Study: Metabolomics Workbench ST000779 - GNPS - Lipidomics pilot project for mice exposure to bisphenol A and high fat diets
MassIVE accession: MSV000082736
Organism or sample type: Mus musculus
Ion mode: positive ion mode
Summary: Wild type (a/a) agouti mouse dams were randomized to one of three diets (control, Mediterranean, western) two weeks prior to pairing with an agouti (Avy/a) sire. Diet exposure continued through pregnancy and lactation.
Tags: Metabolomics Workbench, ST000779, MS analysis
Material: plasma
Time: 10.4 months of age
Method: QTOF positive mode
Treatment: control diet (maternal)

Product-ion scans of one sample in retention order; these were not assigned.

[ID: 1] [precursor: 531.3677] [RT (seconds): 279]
# Ion m/z;Abund
59.0638;5
237.0810;4
277.2852;4
295.2967;10
351.2567;49
351.2911;4
369.2680;89
369.3371;94
383.2803;3
387.2872;4
387.3480;45
404.3671;6
404.3878;4
411.3133;8
425.2946;17
445.0176;3
448.9994;3
467.3013;4
471.0558;3
485.3161;100
485.3755;5
496.4186;8

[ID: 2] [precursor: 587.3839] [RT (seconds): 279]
# Ion m/z;Abund
195.0356;2
201.0428;1
217.0191;1
219.0589;1
295.2982;1
351.2596;4
369.2684;10
369.3359;10
387.3486;6
393.0342;4
411.3176;1
425.2929;2
448.9958;1
485.3125;12
496.4124;3
531.0026;1
531.2656;1
531.3716;7
531.4379;1
531.4496;1
585.5172;1
587.3917;100

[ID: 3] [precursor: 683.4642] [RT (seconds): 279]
# Ion m/z;Abund
336.1806;3
337.1821;2
369.2691;2
454.1246;3
485.3169;5
509.1879;3
510.1909;9
511.1914;14
566.2491;7
567.2532;16
587.3901;77
621.3112;4
622.3184;17
623.3179;100
683.4607;5

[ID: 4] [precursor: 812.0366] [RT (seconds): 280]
# Ion m/z;Abund
184.0719;5
336.1813;2
441.9863;5
454.1259;3
455.1298;3
509.1866;3
510.1879;11
511.1903;15
558.1693;3
566.2481;6
567.2542;15
587.3917;20
616.1777;10
617.1807;41
618.0042;54
618.1816;100
621.3139;3
622.3143;13
623.3165;78
683.3799;7
683.4659;4
812.0358;16

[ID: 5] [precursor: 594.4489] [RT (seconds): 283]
# Ion m/z;Abund
184.0732;10
195.0352;5
223.0528;15
224.0560;6
237.0834;5
271.2083;4
272.2086;4
279.1137;5
280.1193;7
336.1807;4
397.3819;12
398.0633;4
413.3244;3
414.3271;5
432.3391;4
453.1229;5
454.1277;14
509.1881;9
510.1886;61
566.2486;100
566.4562;51
594.4495;74

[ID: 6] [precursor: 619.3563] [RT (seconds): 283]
# Ion m/z;Abund
184.0733;15
223.0542;8
224.0516;3
224.0675;2
237.0854;4
271.2091;4
280.1180;6
335.1706;2
397.3802;16
414.3307;3
419.3261;3
431.3315;3
432.3420;3
453.1154;4
454.1233;12
509.1902;9
510.1907;50
566.2508;72
566.4537;40
576.4197;2
576.4436;8
594.4514;100

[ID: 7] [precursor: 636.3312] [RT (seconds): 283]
# Ion m/z;Abund
147.1178;6
159.0814;7
175.0158;5
205.0411;11
213.1635;5
215.1432;14
223.0526;72
241.0637;16
243.1772;5
244.9989;7
271.2071;25
279.1151;51
297.1258;15
321.0285;11
335.1777;8
377.0864;15
397.0608;35
433.1546;41
453.1232;92
509.1843;100
565.2493;8
621.3093;75

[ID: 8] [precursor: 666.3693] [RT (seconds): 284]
# Ion m/z;Abund
223.0519;3
271.2057;2
279.1155;4
335.1766;2
397.0598;3
433.1534;5
453.1204;9
509.1856;17
565.2462;7
621.3099;79
666.3682;100

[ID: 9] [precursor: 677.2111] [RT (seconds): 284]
# Ion m/z;Abund
279.1136;2
335.1761;3
433.1519;6
453.1229;7
509.1829;18
565.2480;8
616.1717;2
617.1750;27
621.3091;100
666.3671;90

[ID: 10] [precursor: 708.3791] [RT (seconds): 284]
# Ion m/z;Abund
88.0776;8
223.0528;6
224.0550;3
271.2059;3
272.2085;2
279.1146;5
280.1184;3
335.1756;4
336.1804;4
397.0571;1
453.1209;8
454.1253;11
509.1839;21
510.1883;41
565.2452;7
566.2495;24
621.3065;16
622.3115;56
682.3718;2
708.3762;100

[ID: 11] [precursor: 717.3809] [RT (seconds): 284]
# Ion m/z;Abund
97.0761;4
453.1232;3
454.1248;4
509.1898;7
510.1856;14
565.2438;4
566.2499;7
621.3082;17
622.3104;20
708.3778;100
717.3789;7

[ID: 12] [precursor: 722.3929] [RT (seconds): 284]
# Ion m/z;Abund
100.1128;7
101.1145;3
102.0934;4
453.1214;3
454.1299;3
509.1812;8
510.1896;11
565.2516;5
566.2522;6
621.3056;49
622.3117;23
623.3170;3
708.1843;2
708.3752;100
717.2667;3
717.3820;9
717.5522;2

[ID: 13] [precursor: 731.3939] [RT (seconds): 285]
# Ion m/z;Abund
111.0922;8
509.1865;5
510.1904;5
566.2468;3
621.3119;36
622.3093;14
708.3782;41
713.4937;3
717.3788;7
722.2114;4
722.2427;4
722.2814;3
722.4130;100
731.3943;12

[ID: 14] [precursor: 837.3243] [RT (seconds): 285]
# Ion m/z;Abund
217.0182;26
621.3090;8
622.3180;4
643.2917;69
708.3766;14
713.4918;2
717.3824;2
722.2567;1
722.4172;28
731.3961;5
837.3199;100

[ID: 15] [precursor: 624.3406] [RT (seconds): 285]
# Ion m/z;Abund
223.0525;12
224.0562;13
225.0566;11
271.2082;7
272.2086;13
273.2125;8
279.1139;11
280.1185;12
281.1214;11
336.1805;10
337.1844;13
338.1857;7
399.0685;7
435.1632;7
454.1265;6
455.1299;20
456.1328;19
510.1875;17
511.1920;62
512.1928;100
567.2541;28
568.2570;82

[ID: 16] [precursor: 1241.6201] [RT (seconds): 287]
# Ion m/z;Abund
184.0734;4
509.1865;3
565.2435;3
588.0597;2
603.0319;2
621.0430;8
621.3126;82
643.2958;34
722.2606;2
782.5697;43
1241.6194;100

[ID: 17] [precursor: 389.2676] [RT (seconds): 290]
# Ion m/z;Abund
116.9685;13
134.9785;2
195.0362;100
353.2468;4
371.0547;21
371.2586;4
389.2693;4

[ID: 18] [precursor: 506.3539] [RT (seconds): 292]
# Ion m/z;Abund
195.0360;30
237.0831;12
270.3161;5
312.3271;100
506.3558;11

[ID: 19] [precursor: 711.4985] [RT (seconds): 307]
# Ion m/z;Abund
59.0633;4
284.2961;16
366.3741;31
651.1423;2
711.4953;100

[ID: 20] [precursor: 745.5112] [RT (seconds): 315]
# Ion m/z;Abund
184.0735;11
701.5579;29
713.4902;100
745.5176;18

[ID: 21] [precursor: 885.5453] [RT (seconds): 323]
# Ion m/z;Abund
339.2907;2
625.5181;26
711.4966;100
885.5482;14

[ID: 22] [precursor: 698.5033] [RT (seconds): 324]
# Ion m/z;Abund
601.5204;11
617.1823;8
638.1653;4
653.4437;93
656.1691;3
656.1948;3
675.4255;100
698.5022;26

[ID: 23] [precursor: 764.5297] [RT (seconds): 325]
# Ion m/z;Abund
184.0733;8
575.5051;100
579.5327;3
653.4446;5
704.5245;3
747.5197;11
752.5461;26
754.5426;90

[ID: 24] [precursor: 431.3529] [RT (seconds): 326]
# Ion m/z;Abund
116.9678;4
149.0956;3
163.1116;6
164.1150;4
165.0906;28
166.0939;14
167.0694;4
167.0965;6
175.1115;3
177.0907;5
191.1070;5
192.1090;2
195.0356;66
205.1209;5
206.1245;3
219.1370;3
237.0829;100
403.3481;3
413.3679;2
429.3736;41

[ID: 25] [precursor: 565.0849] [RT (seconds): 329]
# Ion m/z;Abund
195.0356;24
268.9495;3
310.9969;5
329.0075;13
353.0441;3
371.0550;100
565.0834;8

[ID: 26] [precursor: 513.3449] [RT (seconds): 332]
# Ion m/z;Abund
323.3364;2
379.2857;7
397.2961;2
397.3684;18
415.3793;8
437.2697;2
437.3597;100
453.3245;2
513.3467;14

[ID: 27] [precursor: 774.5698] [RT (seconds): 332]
# Ion m/z;Abund
184.0730;5
327.2899;11
602.5225;2
613.5192;100
774.5654;25

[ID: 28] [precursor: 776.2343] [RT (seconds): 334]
# Ion m/z;Abund
184.0730;12
355.0695;2
371.1011;3
717.4477;2
730.5390;8
754.5385;100
776.2372;8

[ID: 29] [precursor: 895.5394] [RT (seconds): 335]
# Ion m/z;Abund
283.0187;8
327.2895;5
613.5187;98
635.4956;4
804.5543;59
873.5482;12
890.5824;13
895.5312;100

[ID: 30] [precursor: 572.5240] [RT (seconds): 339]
# Ion m/z;Abund
195.0358;2
252.2667;3
264.2688;7
265.2575;3
282.2815;19
300.2906;4
300.3043;3
327.0777;25
383.1417;39
429.3724;6
439.2046;98
461.3741;3
461.4020;11
495.2685;67
536.4919;3
536.5030;6
549.6061;3
551.3275;99
551.4106;3
551.5065;7
554.5149;62
572.5240;100

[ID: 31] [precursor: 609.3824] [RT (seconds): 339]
# Ion m/z;Abund
59.0634;12
264.2684;6
265.2542;4
282.2802;17
300.2909;6
313.2717;3
327.0773;8
383.1413;15
415.2087;10
415.2278;3
429.3702;4
439.2036;37
461.3941;7
495.2649;26
536.4996;11
551.3233;48
551.4386;3
554.5165;63
572.1748;4
572.4291;8
572.5261;100
609.3785;71

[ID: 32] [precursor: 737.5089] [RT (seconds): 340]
# Ion m/z;Abund
59.0633;4
282.2857;1
314.2806;1
383.1443;3
393.0377;2
415.2076;4
439.2020;3
462.3284;1
495.2616;3
536.5083;3
551.3281;7
552.5093;2
554.5167;12
572.5218;19
574.5364;1
575.5369;2
609.3799;31
609.4716;4
609.5157;3
619.1761;2
678.4822;5
737.5133;100

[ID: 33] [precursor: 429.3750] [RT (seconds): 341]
# Ion m/z;Abund
149.0946;4
163.1117;6
165.0898;37
175.1115;3
177.0899;6
179.1082;1
187.1103;1
191.1058;4
195.0356;12
205.1221;4
205.1539;2
219.1371;2
233.1550;1
247.1702;1
275.2005;1
303.2372;2
329.0076;5
353.0436;1
371.0531;25
401.3434;2
411.3611;3
429.3720;100

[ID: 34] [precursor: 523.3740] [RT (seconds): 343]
# Ion m/z;Abund
199.1147;5
409.3476;2
427.2974;5
427.3472;5
427.3640;25
483.3402;7
483.3863;59
483.4130;9
523.3776;100

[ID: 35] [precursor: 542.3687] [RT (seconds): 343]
# Ion m/z;Abund
199.1141;4
225.0020;3
243.0208;3
271.0414;3
427.3530;4
427.3675;11
483.2390;3
483.3846;57
507.3356;20
523.3829;100
523.4252;3

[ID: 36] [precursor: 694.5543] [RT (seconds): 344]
# Ion m/z;Abund
243.0180;16
259.0076;11
277.0184;3
427.3616;10
483.2529;4
483.3630;11
483.3900;28
495.3090;7
507.3391;24
523.3810;100
523.4268;12
525.3585;4
542.3365;3
542.4110;8
579.5380;51
579.5621;9

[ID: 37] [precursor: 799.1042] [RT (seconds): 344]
# Ion m/z;Abund
217.0170;13
411.0468;25
573.4863;4
587.0540;5
595.4692;23
605.0755;8
719.4622;24
778.5383;100
781.0836;3
799.1071;4

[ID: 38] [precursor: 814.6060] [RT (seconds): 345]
# Ion m/z;Abund
184.0727;15
619.4708;8
743.4659;8
756.5571;100
778.5449;2
802.5408;52
814.6100;23

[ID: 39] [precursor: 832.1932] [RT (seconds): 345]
# Ion m/z;Abund
184.0726;62
185.0755;10
186.0762;3
594.1698;3
631.4713;2
638.1581;4
656.1729;8
755.4602;2
756.5573;100
802.5366;12
814.5422;11
814.6054;17
832.1918;46

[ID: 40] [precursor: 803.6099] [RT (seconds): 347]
# Ion m/z;Abund
184.0726;18
542.4916;59
620.4768;5
666.4846;68
725.5596;100
744.4663;5
803.6018;92

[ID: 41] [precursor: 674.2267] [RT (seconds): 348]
# Ion m/z;Abund
341.3058;18
616.1781;14
627.5353;100
674.2351;4

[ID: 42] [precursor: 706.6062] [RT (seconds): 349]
# Ion m/z;Abund
184.0725;100
185.0753;45
186.0768;34
187.0809;5
341.3042;7
614.1801;3
616.1750;38
627.5356;86
674.2309;5
688.5624;2
701.5535;4
704.3511;5

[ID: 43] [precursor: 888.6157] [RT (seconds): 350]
# Ion m/z;Abund
184.0733;15
341.3053;6
342.3097;5
627.5352;17
628.5397;100
806.5737;22
830.5721;16

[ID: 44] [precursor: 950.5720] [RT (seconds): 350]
# Ion m/z;Abund
184.0726;23
627.5363;3
628.5410;19
703.5768;100
756.5563;79
830.5678;4
888.5769;5
897.6082;20
950.5844;26

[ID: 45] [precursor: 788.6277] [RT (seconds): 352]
# Ion m/z;Abund
184.0736;50
361.2753;2
502.3293;1
520.3438;2
577.5208;2
599.5057;2
603.5378;1
647.5049;30
782.5718;32
788.6279;100

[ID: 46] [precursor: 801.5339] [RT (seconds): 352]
# Ion m/z;Abund
184.0732;12
361.2734;3
502.3304;5
577.5184;2
599.5084;2
647.5040;42
782.5663;6
788.5229;35
788.6267;100

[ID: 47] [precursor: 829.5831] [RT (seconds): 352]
# Ion m/z;Abund
146.9806;4
184.0727;4
623.5023;7
624.5073;6
645.4850;100
646.4915;75
769.4789;75
770.4846;80
801.5482;4
826.9390;5

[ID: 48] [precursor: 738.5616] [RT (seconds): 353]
# Ion m/z;Abund
184.0732;100
311.2512;11
597.4879;46

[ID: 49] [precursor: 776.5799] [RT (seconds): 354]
# Ion m/z;Abund
184.0728;31
744.5524;23
768.5574;100
776.5818;36

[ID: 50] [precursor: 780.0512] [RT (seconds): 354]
# Ion m/z;Abund
184.0730;28
744.5557;23
768.5546;100
776.5809;63

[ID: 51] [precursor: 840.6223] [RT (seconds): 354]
# Ion m/z;Abund
184.0732;11
768.5566;2
782.5721;100
786.5899;12
840.6254;20

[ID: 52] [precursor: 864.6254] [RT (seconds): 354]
# Ion m/z;Abund
184.0733;17
604.5347;3
782.5728;100
786.5828;2
806.5721;48
840.6251;10
864.6218;10

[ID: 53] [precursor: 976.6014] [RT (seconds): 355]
# Ion m/z;Abund
184.0730;9
627.5368;11
782.5728;100
887.5692;2
909.5467;8
976.6027;36

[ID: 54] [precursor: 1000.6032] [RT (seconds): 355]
# Ion m/z;Abund
184.0730;10
782.5723;100
806.5724;37
976.6015;23
1000.6034;14

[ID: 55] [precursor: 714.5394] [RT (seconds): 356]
# Ion m/z;Abund
59.0661;2
184.0733;35
227.2200;1
502.3316;1
563.3903;1
573.4870;48
573.5334;1
672.1531;6
714.5442;100

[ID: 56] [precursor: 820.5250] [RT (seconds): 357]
# Ion m/z;Abund
162.9562;1
184.0733;3
599.5006;1
621.4867;1
637.4559;1
644.5320;1
745.4792;1
760.5806;1
761.4530;15
762.5918;1
804.5541;6
817.9448;1
818.5691;28
820.5301;100

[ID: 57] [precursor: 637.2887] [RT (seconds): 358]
# Ion m/z;Abund
147.1170;1
184.0739;2
185.0744;1
305.2613;1
323.2691;1
341.2810;1
393.0668;1
441.9873;1
442.9925;1
449.1307;5
581.2370;2
619.0163;1
619.4980;1
635.2744;1
637.2886;100

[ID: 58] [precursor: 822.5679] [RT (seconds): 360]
# Ion m/z;Abund
184.0734;47
623.4993;6
747.4873;3
763.4658;4
764.5407;4
806.5723;100
822.5605;81

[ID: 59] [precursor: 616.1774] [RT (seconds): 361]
# Ion m/z;Abund
161.1321;1
201.1643;1
215.1791;1
369.3517;21
498.1524;1
557.1630;11
614.2404;1
616.1769;100

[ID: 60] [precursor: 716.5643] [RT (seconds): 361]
# Ion m/z;Abund
184.0732;49
616.1784;6
705.5903;100
716.5582;25

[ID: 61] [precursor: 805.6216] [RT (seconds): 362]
# Ion m/z;Abund
184.0733;58
622.4890;4
746.4797;5
782.5703;100
805.6143;78

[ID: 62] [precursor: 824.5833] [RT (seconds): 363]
# Ion m/z;Abund
184.0734;7
341.3056;4
618.0005;5
618.1838;9
622.4867;6
623.5060;6
627.5329;27
629.5167;12
746.4833;5
753.5119;5
766.5753;4
782.5709;33
803.0107;3
805.5596;56
805.6209;31
806.5746;3
812.2108;10
812.5758;100
824.5845;14

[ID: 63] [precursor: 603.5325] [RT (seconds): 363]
# Ion m/z;Abund
311.2945;36
384.3468;3
384.3824;89
603.5342;100
